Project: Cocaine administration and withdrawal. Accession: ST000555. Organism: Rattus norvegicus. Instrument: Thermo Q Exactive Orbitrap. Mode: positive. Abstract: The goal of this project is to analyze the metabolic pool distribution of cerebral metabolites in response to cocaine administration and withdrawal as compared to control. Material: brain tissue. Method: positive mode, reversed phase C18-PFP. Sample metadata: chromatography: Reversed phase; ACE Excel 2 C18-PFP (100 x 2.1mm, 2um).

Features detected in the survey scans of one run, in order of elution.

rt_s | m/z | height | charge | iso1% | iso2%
335 | 300.5 | 9.7e4 | - | - | -
335 | 325.3 | 8.6e4 | - | - | -
335 | 677.6 | 8.5e4 | - | - | -
335 | 309.1 | 6.1e4 | - | - | -
335 | 502.4 | 5.7e4 | - | - | -
335 | 638.2 | 5.7e4 | - | - | -
335 | 318.2 | 5.1e4 | - | - | -
335 | 303.4 | 3.4e4 | - | - | -
335 | 545.4 | 2.8e4 | - | - | -
335 | 615.6 | 2.6e4 | - | - | -
335 | 270.5 | 2.4e4 | - | - | -
335 | 707.9 | 2.3e4 | - | - | -
335 | 355.3 | 5.9e4 | - | - | -
335 | 641.1 | 5.4e4 | - | - | -
335 | 679.1 | 3.8e4 | - | - | -
335 | 645.5 | 2.7e4 | - | - | -
335 | 694.3 | 2.6e4 | - | - | -
335 | 515.8 | 2.4e4 | - | - | -
336 | 422.2 | 6.6e4 | 1 | 36 | -
336 | 288.8 | 3.3e4 | - | - | -
336 | 538.3 | 2.8e4 | - | - | -
336 | 302.3 | 2.2e4 | - | - | -
336 | 301.3 | 5.5e4 | - | - | -
336 | 335.3 | 5.2e4 | - | - | -
336 | 427.4 | 4.4e4 | - | - | -
336 | 612.4 | 3.2e4 | - | - | -
337 | 271.3 | 3.5e4 | - | - | -
337 | 296.3 | 2.7e4 | - | - | -
337 | 549.4 | 2.4e4 | - | - | -
337 | 656.2 | 2.4e4 | - | - | -
337 | 456.4 | 3.6e4 | - | - | -
338 | 614.8 | 3.2e4 | - | - | -
338 | 822.5 | 2.9e4 | - | - | -
338 | 413.3 | 2.6e4 | - | - | -
338 | 457.4 | 2.5e4 | - | - | -
338 | 461.4 | 2.5e4 | - | - | -
338 | 256.5 | 6.0e4 | - | - | -
338 | 398.2 | 5.5e4 | - | - | -
338 | 606.6 | 3.3e4 | - | - | -
338 | 268.7 | 2.9e4 | - | - | -
339 | 896.5 | 6.1e4 | - | - | -
339 | 346.2 | 4.9e4 | - | - | -
339 | 351.4 | 4.2e4 | - | - | -
339 | 564.5 | 3.6e4 | - | - | -
339 | 881.9 | 3.6e4 | 1 | 55 | -
339 | 732.5 | 3.2e4 | - | - | -
339 | 479.1 | 3.1e4 | - | - | -
339 | 481.2 | 2.5e4 | - | - | -
339 | 459.5 | 2.3e4 | - | - | -
339 | 931.8 | 2.2e4 | - | - | -
339 | 570.3 | 2.1e4 | - | - | -
340 | 341.1 | 7.4e4 | - | - | -
340 | 760.6 | 4.3e4 | 1 | 56 | -
340 | 565.4 | 4.2e4 | - | - | -
340 | 563.3 | 3.8e4 | - | - | -
340 | 697.8 | 3.6e4 | - | - | -
340 | 754.3 | 3.6e4 | - | - | -
340 | 566.3 | 3.4e4 | - | - | -
340 | 547.3 | 3.2e4 | - | - | -
340 | 432.3 | 3.1e4 | - | - | -
340 | 567.3 | 2.6e4 | - | - | -
340 | 471.4 | 2.4e4 | - | - | -
340 | 344.3 | 8.2e4 | - | - | -
340 | 336.4 | 6.8e4 | - | - | -
340 | 345.0 | 6.5e4 | - | - | -
340 | 713.3 | 5.3e4 | 1 | 61 | -
340 | 352.3 | 4.9e4 | - | - | -
340 | 643.4 | 3.8e4 | - | - | -
340 | 710.3 | 3.6e4 | 1 | 65 | -
340 | 481.6 | 3.5e4 | - | - | -
340 | 565.2 | 3.5e4 | - | - | -
340 | 749.6 | 2.9e4 | - | - | -
340 | 887.1 | 2.5e4 | - | - | -
340 | 759.6 | 2.1e4 | - | - | -
340 | 718.4 | 5.8e4 | 1 | 70 | -
340 | 708.2 | 5.6e4 | 1 | 66 | -
340 | 342.3 | 5.5e4 | - | - | -
340 | 464.5 | 3.4e4 | - | - | -
340 | 521.7 | 3.2e4 | - | - | -
340 | 647.6 | 2.6e4 | - | - | -
340 | 657.2 | 2.4e4 | - | - | -
340 | 356.2 | 2.4e4 | - | - | -
340 | 681.5 | 2.4e4 | - | - | -
341 | 322.1 | 9.3e4 | 1 | 28 | -
341 | 96.1 | 5.4e4 | - | - | -
341 | 331.2 | 4.7e4 | - | - | -
341 | 160.4 | 4.6e4 | - | - | -
341 | 305.3 | 3.5e4 | - | - | -
341 | 717.7 | 2.2e4 | - | - | -
341 | 773.8 | 2.2e4 | - | - | -
341 | 327.3 | 6.4e4 | 1 | 32 | -
341 | 689.2 | 5.1e4 | - | - | -
341 | 361.2 | 3.9e4 | - | - | -
341 | 607.7 | 3.7e4 | - | - | -
341 | 363.3 | 3.3e4 | - | - | -
341 | 887.6 | 2.3e4 | - | - | -
341 | 500.5 | 2.2e4 | - | - | -
342 | 282.5 | 6.0e4 | - | - | -
342 | 845.8 | 3.8e4 | - | - | -
342 | 614.1 | 3.2e4 | - | - | -
342 | 472.2 | 2.3e4 | - | - | -
342 | 914.8 | 2.2e4 | - | - | -
343 | 733.7 | 6.0e4 | - | - | -
343 | 504.5 | 2.4e4 | - | - | -
343 | 819.7 | 2.4e4 | - | - | -
343 | 620.4 | 2.4e4 | - | - | -
343 | 628.3 | 2.3e4 | - | - | -
343 | 492.5 | 2.3e4 | - | - | -
343 | 750.5 | 2.3e4 | - | - | -
343 | 598.5 | 2.3e4 | - | - | -
343 | 337.2 | 9.8e4 | 1 | 31 | -
343 | 373.6 | 9.1e4 | - | - | -
343 | 339.3 | 4.5e4 | - | - | -
343 | 366.4 | 3.8e4 | - | - | -
343 | 733.0 | 3.1e4 | - | - | -
343 | 618.7 | 3.1e4 | - | - | -
343 | 365.4 | 2.7e4 | - | - | -
343 | 575.8 | 2.4e4 | - | - | -
343 | 730.4 | 2.2e4 | - | - | -
343 | 584.3 | 2.2e4 | - | - | -
343 | 585.4 | 2.2e4 | - | - | -
343 | 821.5 | 7.5e4 | - | - | -
343 | 353.3 | 6.8e4 | - | - | -
343 | 613.6 | 4.6e4 | - | - | -
343 | 298.1 | 4.4e4 | - | - | -
343 | 615.2 | 4.4e4 | - | - | -
343 | 303.3 | 4.0e4 | - | - | -
343 | 281.2 | 3.8e4 | - | - | -
343 | 641.2 | 3.6e4 | - | - | -
343 | 903.8 | 2.9e4 | - | - | -
343 | 879.4 | 2.9e4 | - | - | -
343 | 730.1 | 2.5e4 | - | - | -
343 | 387.1 | 2.4e4 | - | - | -
343 | 626.4 | 2.3e4 | - | - | -
343 | 627.4 | 2.3e4 | - | - | -
343 | 448.3 | 2.3e4 | - | - | -
343 | 490.6 | 2.2e4 | - | - | -
344 | 591.3 | 5.6e4 | - | - | -
344 | 548.2 | 4.5e4 | - | - | -
344 | 616.0 | 3.5e4 | - | - | -
344 | 367.4 | 2.9e4 | - | - | -
344 | 457.7 | 2.2e4 | - | - | -
344 | 878.7 | 2.2e4 | - | - | -
344 | 191.2 | 5.9e4 | - | - | -
344 | 385.2 | 2.7e4 | - | - | -
344 | 551.4 | 2.4e4 | - | - | -
344 | 879.8 | 2.3e4 | - | - | -
345 | 887.6 | 2.3e4 | - | - | -
345 | 402.3 | 2.1e4 | - | - | -
345 | 538.3 | 5.6e4 | 1 | 50 | -
345 | 504.9 | 3.1e4 | - | - | -
345 | 202.1 | 3.0e4 | - | - | -
345 | 268.4 | 2.2e4 | - | - | -
346 | 361.3 | 6.6e4 | - | - | -
346 | 372.5 | 4.3e4 | - | - | -
346 | 720.6 | 3.1e4 | - | - | -
346 | 239.3 | 2.8e4 | - | - | -
346 | 723.2 | 2.6e4 | - | - | -
346 | 360.2 | 2.4e4 | - | - | -
346 | 780.3 | 2.4e4 | - | - | -
346 | 590.6 | 2.2e4 | - | - | -
346 | 308.2 | 4.1e4 | - | - | -
346 | 440.1 | 3.7e4 | - | - | -
346 | 389.2 | 3.0e4 | - | - | -
347 | 566.3 | 2.3e4 | - | - | -
348 | 300.2 | 1.1e5 | 1 | 23 | -
348 | 315.0 | 6.7e4 | 1 | 28 | -
348 | 282.9 | 5.0e4 | - | - | -
348 | 665.6 | 3.1e4 | - | - | -
348 | 324.3 | 2.3e4 | - | - | -
348 | 334.2 | 2.2e4 | - | - | -
348 | 160.4 | 3.8e4 | - | - | -
348 | 745.5 | 2.3e4 | - | - | -
349 | 129.2 | 2.7e4 | - | - | -
349 | 462.3 | 2.4e4 | - | - | -
349 | 332.1 | 5.2e4 | 1 | 37 | -
349 | 744.3 | 3.0e4 | - | - | -
349 | 505.2 | 2.3e4 | - | - | -
349 | 864.7 | 2.2e4 | - | - | -
350 | 808.6 | 2.5e4 | - | - | -
350 | 876.5 | 2.3e4 | - | - | -
350 | 255.0 | 2.3e4 | - | - | -
351 | 377.0 | 7.5e4 | - | - | -
351 | 614.2 | 5.9e4 | 1 | 54 | 25
351 | 633.3 | 5.8e4 | 1 | 60 | -
351 | 375.1 | 4.9e4 | - | - | -
351 | 897.5 | 4.4e4 | - | - | -
351 | 600.8 | 3.7e4 | - | - | -
351 | 598.2 | 3.6e4 | - | - | -
351 | 807.1 | 3.3e4 | - | - | -
351 | 467.0 | 3.2e4 | 1 | 50 | -
351 | 731.6 | 3.2e4 | - | - | -
351 | 670.4 | 3.1e4 | - | - | -
351 | 407.3 | 2.9e4 | - | - | -
351 | 675.5 | 2.8e4 | - | - | -
351 | 505.3 | 2.7e4 | 1 | 48 | -
351 | 432.3 | 2.7e4 | - | - | -
351 | 902.7 | 2.7e4 | 1 | 92 | -
351 | 877.6 | 2.6e4 | - | - | -
351 | 636.5 | 2.5e4 | - | - | -
